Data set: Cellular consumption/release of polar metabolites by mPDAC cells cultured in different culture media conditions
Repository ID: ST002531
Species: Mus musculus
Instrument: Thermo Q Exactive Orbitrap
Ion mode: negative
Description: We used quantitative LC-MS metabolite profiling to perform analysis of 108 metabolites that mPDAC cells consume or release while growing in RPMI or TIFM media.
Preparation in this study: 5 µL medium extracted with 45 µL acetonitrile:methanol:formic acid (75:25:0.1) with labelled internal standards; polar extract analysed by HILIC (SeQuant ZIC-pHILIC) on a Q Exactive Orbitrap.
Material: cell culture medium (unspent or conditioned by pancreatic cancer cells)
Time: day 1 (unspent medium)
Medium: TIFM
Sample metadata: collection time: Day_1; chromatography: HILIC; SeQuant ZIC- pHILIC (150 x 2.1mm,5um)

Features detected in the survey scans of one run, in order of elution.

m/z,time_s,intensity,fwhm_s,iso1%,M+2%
261.086,488,6.3e4,21,-,-
436.952,488,5.9e4,11,-,-
350.364,488,5.9e4,21,-,-
133.993,488,5.9e4,15,-,-
211.733,488,5.3e4,15,-,-
345.181,488,5.0e4,11,-,-
262.058,488,4.7e4,18,-,-
144.137,488,4.5e4,15,-,-
115.004,488,4.4e4,24,-,-
122.977,488,4.4e4,27,-,-
115.962,488,4.3e4,18,-,-
85.212,488,4.2e4,8,-,-
194.060,488,4.0e4,7,-,-
97.989,488,3.3e4,8,-,-
136.053,489,2.0e5,8,-,-
80.289,489,2.0e5,14,-,-
159.473,489,1.7e5,15,-,-
423.929,489,1.6e5,5,-,-
753.665,489,1.0e5,11,-,-
335.149,489,8.8e4,13,-,-
159.412,489,8.1e4,15,-,-
238.130,489,5.8e4,138,-,-
264.922,489,5.6e4,15,-,-
128.692,489,5.5e4,16,-,-
216.295,489,5.3e4,18,-,-
221.007,489,5.2e4,15,-,-
829.247,489,5.2e4,11,-,-
74.844,489,5.1e4,13,-,-
152.924,489,4.8e4,18,-,-
93.007,489,4.7e4,15,-,-
80.040,489,4.6e4,14,-,-
287.175,489,4.4e4,19,-,-
74.224,489,4.2e4,14,-,-
121.235,489,4.2e4,15,-,-
94.773,489,4.0e4,15,-,-
218.054,490,2.0e5,24,-,-
118.042,490,1.8e5,16,-,-
154.063,490,1.5e5,15,-,-
343.134,490,1.3e5,8,-,-
94.978,490,1.0e5,44,-,-
183.969,490,9.9e4,16,-,-
312.163,490,9.4e4,16,-,-
242.043,490,9.3e4,15,-,-
202.050,490,9.0e4,14,-,-
163.114,490,8.7e4,21,-,-
271.322,490,8.6e4,9,-,-
259.051,490,8.2e4,16,-,-
250.852,490,6.9e4,15,-,-
232.614,490,6.1e4,20,-,-
282.002,490,5.9e4,16,-,-
311.171,490,5.8e4,52,-,-
166.027,490,5.6e4,11,-,-
109.795,490,5.5e4,13,-,-
92.471,490,5.4e4,18,-,-
168.752,490,5.4e4,16,-,-
205.875,490,5.3e4,11,-,-
197.527,490,5.2e4,14,-,-
323.050,490,5.2e4,13,-,-
218.072,490,5.2e4,18,-,-
165.602,490,5.2e4,16,-,-
105.986,490,5.1e4,9,-,-
107.594,490,4.9e4,16,-,-
117.436,490,4.6e4,13,-,-
89.206,490,4.5e4,13,-,-
109.239,490,4.4e4,13,-,-
102.876,490,4.2e4,18,-,-
78.090,490,4.1e4,18,-,-
125.902,490,3.8e4,15,-,-
99.418,490,3.6e4,15,-,-
82.637,490,3.6e4,16,-,-
79.106,490,3.4e4,16,-,-
72.690,490,3.2e4,16,-,-
82.274,490,3.1e4,19,-,-
85.233,490,2.9e4,14,-,-
394.213,492,2.3e5,20,-,-
423.940,492,1.9e5,11,-,-
477.242,492,1.6e5,11,-,-
359.137,492,1.4e5,11,-,-
261.054,492,1.2e5,18,-,-
188.419,492,1.0e5,8,-,-
381.119,492,8.4e4,14,-,-
484.228,492,6.4e4,11,-,-
241.097,492,6.2e4,13,-,-
159.532,492,6.2e4,13,-,-
104.414,492,6.2e4,13,-,-
118.993,492,5.3e4,54,-,-
162.540,492,5.3e4,15,-,-
136.086,492,5.1e4,16,-,-
360.117,492,5.1e4,14,-,-
81.553,492,4.8e4,9,-,-
103.898,492,4.8e4,9,-,-
119.313,492,4.7e4,18,-,-
149.316,492,4.6e4,14,-,-
143.109,492,4.5e4,13,-,-
411.497,492,4.5e4,18,-,-
98.835,492,4.4e4,19,-,-
71.795,492,4.3e4,14,-,-
245.161,492,4.2e4,19,-,-
88.773,492,4.0e4,12,-,-
184.704,492,4.0e4,15,-,-
75.796,492,4.0e4,12,-,-
312.355,492,3.8e4,7,-,-
113.226,492,3.7e4,16,-,-
74.228,492,3.6e4,12,-,-
86.022,492,3.3e4,16,-,-
74.230,492,2.9e4,20,-,-
156.069,493,2.6e5,18,-,-
156.062,493,2.1e5,19,-,-
156.097,493,1.9e5,11,-,-
156.067,493,1.8e5,12,-,-
159.470,493,1.6e5,12,-,-
423.944,493,1.5e5,9,-,-
123.049,493,1.4e5,9,-,-
240.062,493,1.4e5,18,-,-
553.713,493,1.1e5,7,-,-
184.063,493,8.8e4,67,-,-
285.123,493,8.5e4,20,-,-
321.093,493,8.3e4,11,-,-
325.187,493,7.7e4,14,-,-
523.381,493,7.5e4,12,-,-
384.523,493,6.4e4,14,-,-
159.529,493,6.3e4,16,-,-
192.245,493,6.1e4,14,-,-
294.402,493,5.7e4,19,-,-
115.982,493,5.5e4,7,-,-
108.137,493,4.9e4,8,-,-
76.040,493,4.9e4,11,-,-
108.030,493,4.7e4,11,-,-
97.521,493,4.5e4,14,-,-
74.219,493,4.4e4,6,-,-
74.218,493,4.4e4,14,-,-
115.978,493,4.3e4,9,-,-
237.872,493,4.2e4,15,-,-
158.588,493,4.1e4,8,-,-
115.603,493,4.0e4,14,-,-
91.031,493,3.6e4,14,-,-
74.024,494,1.9e5,8,-,-
230.988,494,1.9e5,95,-,-
191.053,494,1.6e5,14,-,-
157.083,494,1.4e5,14,-,-
269.089,494,1.4e5,11,-,-
140.073,494,1.0e5,22,-,-
154.073,494,9.0e4,18,-,-
262.051,494,8.1e4,19,-,-
147.031,494,7.2e4,65,-,-
135.041,494,6.4e4,14,-,-
586.767,494,6.0e4,8,-,-
469.733,494,5.9e4,16,-,-
242.105,494,5.2e4,28,-,-
90.031,494,4.3e4,13,-,-
123.869,494,4.0e4,12,-,-
128.998,494,4.0e4,14,-,-
87.592,494,3.5e4,18,-,-
137.940,494,3.2e4,13,-,-
236.006,495,2.4e5,28,-,-
273.103,495,1.6e5,9,-,-
284.027,495,8.3e4,6,-,-
222.052,495,7.9e4,19,-,-
637.883,495,7.7e4,11,-,-
189.079,495,6.9e4,29,-,-
262.107,496,2.6e5,13,-,-
80.012,496,1.0e5,88,-,-
156.038,496,5.6e4,15,-,-
384.167,496,4.7e4,11,-,-
124.002,496,4.4e4,6,-,-
250.850,496,4.2e4,8,-,-
495.118,497,7.1e4,11,-,-
502.108,497,5.1e4,8,-,-
265.150,497,4.8e4,19,-,-
244.967,497,3.6e4,26,-,-
114.935,497,2.6e4,15,-,-
225.073,499,6.5e4,8,-,-
143.073,499,2.5e4,13,-,-
301.128,500,1.0e5,12,-,-
328.167,500,2.5e4,6,-,-
304.983,501,7.5e4,8,-,-
105.937,501,4.5e4,32,-,-
85.030,501,3.0e4,38,-,-
337.036,502,2.4e5,18,-,-
276.014,502,1.2e5,15,-,-
294.024,502,5.4e4,11,-,-
258.003,502,3.3e4,15,-,-
208.995,502,3.3e4,8,-,-
339.203,502,3.1e4,13,-,-
286.973,502,2.7e4,12,-,-
277.013,502,2.2e4,10,-,-
416.010,503,2.0e5,20,22,13
90.972,503,2.6e4,11,-,-
172.994,503,2.6e4,23,-,-
354.035,505,1.2e5,13,-,-
278.987,505,8.4e4,10,-,-
196.905,505,5.2e4,32,-,-
162.961,505,3.5e4,11,-,-
136.044,505,2.2e4,14,-,-
133.925,505,2.1e4,35,-,-
523.377,505,2.1e4,8,-,-
415.014,506,5.1e4,17,-,-
172.951,506,4.8e4,11,-,-
401.046,506,2.7e4,6,-,-
178.110,506,2.3e4,8,-,-
138.021,506,1.9e4,19,-,-
493.987,507,4.5e4,18,-,-
511.998,507,4.1e4,19,-,-
302.675,507,3.0e4,10,-,-
73.030,507,2.2e4,12,-,-
343.066,507,2.1e4,23,-,-
141.018,508,3.9e4,12,-,-
423.937,508,3.7e4,11,-,-
225.001,508,2.1e4,10,-,-
101.025,509,2.1e5,13,-,-
135.046,509,3.2e4,39,-,-
94.970,509,2.2e4,32,-,-
152.031,509,2.1e4,13,-,-
236.955,510,5.3e4,27,-,-
185.008,510,4.6e4,11,-,-
215.058,510,3.5e4,18,-,-
94.990,510,3.0e4,15,-,-
94.993,510,2.9e4,27,-,-
302.003,510,2.9e4,12,-,-
104.004,510,2.8e4,18,-,-
81.046,510,2.5e4,31,-,-
102.857,510,2.2e4,12,-,-
349.727,510,2.1e4,12,-,-
115.005,512,4.6e4,12,-,-
344.130,512,3.7e4,14,-,-
160.099,512,2.8e4,12,-,-
362.061,512,2.8e4,26,-,-
175.956,512,2.3e4,20,-,-
127.949,512,2.0e4,29,-,-
467.144,512,1.9e4,21,-,-
141.925,512,1.9e4,36,-,-
155.948,513,4.6e4,30,-,-
159.475,513,3.5e4,11,-,-
91.041,513,3.5e4,36,-,-
186.108,513,2.7e4,10,-,-
188.114,513,2.1e4,8,-,-
211.051,514,7.9e4,14,-,-
162.961,514,3.8e4,8,-,-
274.883,514,3.1e4,27,-,-
215.966,514,2.4e4,18,-,-
523.383,514,2.0e4,11,-,-
753.672,514,1.9e4,17,-,-
179.058,515,8.7e4,19,-,-
94.978,515,8.6e4,19,-,-
136.045,515,5.3e4,13,-,-
145.985,515,2.4e4,23,-,-
383.118,515,2.1e4,10,-,-
140.967,515,1.9e4,6,-,-
181.083,516,2.2e5,13,-,-
356.053,516,4.6e4,12,-,-
120.058,516,4.1e4,16,-,-
361.010,516,3.9e4,17,-,-
159.042,516,3.1e4,11,-,-
215.034,516,3.0e4,17,-,-
94.974,516,2.7e4,35,-,-
242.054,516,2.7e4,14,-,-
334.995,516,2.5e4,6,-,-
210.903,516,2.2e4,23,-,-
286.061,518,4.5e4,12,-,-
293.893,518,2.5e4,19,-,-
119.082,518,2.2e4,11,-,-
139.977,518,2.2e4,39,-,-
122.026,518,2.0e4,32,-,-
135.031,519,2.0e5,10,-,-
105.001,519,1.0e5,55,-,-
184.090,519,5.6e4,12,-,-
237.952,519,4.7e4,30,-,-
175.063,519,3.7e4,17,-,-
115.034,519,3.6e4,6,-,-
434.031,519,2.8e4,8,-,-
217.032,519,2.1e4,8,-,-
284.270,519,2.1e4,33,-,-
499.153,519,2.0e4,24,-,-
96.986,520,8.4e4,64,-,-
192.913,520,5.4e4,33,-,-
162.962,520,5.3e4,14,-,-
312.901,520,4.8e4,26,-,-
308.998,520,3.6e4,8,-,-
220.938,520,2.8e4,31,-,-
171.053,520,2.7e4,8,-,-
242.963,520,2.3e4,37,-,-
149.996,520,2.3e4,29,-,-
190.074,520,2.2e4,10,-,-
102.057,521,1.8e5,17,-,-
338.007,521,1.5e5,12,25,-
313.934,521,1.2e5,29,21,-
411.093,521,1.0e5,24,-,-
135.946,521,7.8e4,36,-,-
313.011,521,7.0e4,10,-,-
166.959,521,6.8e4,33,-,-
421.001,521,4.4e4,11,-,-
184.970,521,4.0e4,29,-,-
398.877,521,3.2e4,13,-,-
637.892,521,2.7e4,8,-,-
115.922,521,2.3e4,36,-,-
489.070,521,1.9e4,11,-,-
164.040,522,2.4e5,12,9,-
233.926,522,1.3e5,27,14,12
292.894,522,1.0e5,26,-,-
234.924,522,9.4e4,30,-,-
277.966,522,5.5e4,32,-,-
350.864,522,4.7e4,29,31,30
106.070,522,3.6e4,16,-,-
296.085,522,3.4e4,13,-,-
320.898,522,3.2e4,25,-,-
326.143,522,3.1e4,12,-,-
276.023,522,3.1e4,11,-,-
358.883,522,3.0e4,29,-,-
113.025,522,2.7e4,14,-,-
272.885,524,2.6e5,30,-,-
195.908,524,1.9e5,35,-,-
115.034,524,7.1e4,8,-,-
273.885,524,5.1e4,30,-,-
172.967,524,4.7e4,8,-,-
173.083,524,4.2e4,11,-,-
290.896,524,3.0e4,29,-,-
115.041,524,2.7e4,39,-,-
123.990,524,2.6e4,37,-,-
415.984,524,2.4e4,10,-,-
86.000,524,2.3e4,35,-,-
865.161,524,1.9e4,11,-,-
204.915,524,1.9e4,26,-,-
94.984,525,1.1e5,32,13,-
311.904,525,7.4e4,23,-,-
182.033,525,3.9e4,10,-,-
406.906,525,2.7e4,26,-,-
174.963,526,9.7e4,30,-,-
212.053,526,7.1e4,12,-,-
94.972,526,4.9e4,7,-,-
172.953,526,4.3e4,11,-,-
134.974,526,3.8e4,35,-,-
156.945,526,3.6e4,26,-,-
143.036,526,3.1e4,39,-,-
294.906,526,2.4e4,19,-,-
553.715,526,2.2e4,8,-,-
412.095,526,2.1e4,27,-,-
137.025,526,2.0e4,35,-,-
149.056,526,2.0e4,7,-,-
370.872,527,5.8e4,25,-,-
169.851,527,5.7e4,8,-,-
340.989,527,5.5e4,8,-,-
120.013,527,4.8e4,10,-,-
166.015,527,4.0e4,7,-,-
293.980,527,2.9e4,10,-,-
233.976,527,2.6e4,33,-,-
138.989,528,9.0e4,48,-,-
233.108,528,6.8e4,8,-,-
216.020,528,6.7e4,8,-,-
122.969,528,6.7e4,36,-,-
228.934,528,6.5e4,25,-,-
94.990,528,4.5e4,11,-,-
167.853,528,4.4e4,6,-,-
187.094,528,4.4e4,12,-,-
258.984,528,3.9e4,13,-,-
222.767,528,3.4e4,6,-,-
389.987,528,2.8e4,6,-,-
224.765,528,2.8e4,6,-,-
171.849,528,2.1e4,6,-,-
236.006,530,2.6e5,8,-,-
238.004,530,2.4e5,10,-,-
188.941,530,9.4e4,37,-,-
298.916,530,6.3e4,29,-,-
194.942,530,4.6e4,33,-,-
380.866,530,2.0e4,12,-,-
178.817,531,5.2e4,10,-,-
176.819,531,4.4e4,12,-,-
248.947,531,3.6e4,10,-,-
260.982,531,3.3e4,14,-,-
212.787,531,3.0e4,8,-,-
260.732,531,2.9e4,5,-,-
87.046,531,2.4e4,41,-,-
275.938,531,2.3e4,31,-,-
157.125,531,2.3e4,38,-,-
420.858,531,2.2e4,20,-,-
256.881,532,2.3e5,13,-,-
214.785,532,6.6e4,7,-,-
408.842,532,6.2e4,12,-,-
216.782,532,5.8e4,7,-,-
246.949,532,3.9e4,8,-,-
223.070,532,2.4e4,8,-,-
410.840,533,8.3e4,10,-,-
213.786,533,4.8e4,5,-,-
98.026,533,2.7e4,41,-,-
180.814,533,2.4e4,10,-,-
94.994,533,2.1e4,10,-,-
251.065,534,1.2e5,14,-,-
94.978,534,1.1e5,13,-,-
181.073,534,6.2e4,14,-,-
261.000,534,3.6e4,10,-,-
215.783,534,3.0e4,5,-,-
104.004,534,3.0e4,13,-,-
127.898,534,2.2e4,33,-,-
314.851,536,8.0e4,13,-,-
312.853,536,7.3e4,11,-,-
255.824,536,6.4e4,5,-,-
180.928,536,4.1e4,7,-,-
167.838,537,1.3e5,11,-,-
176.906,537,1.2e5,16,-,-
366.889,537,1.2e5,20,-,-
174.908,537,1.1e5,14,-,-
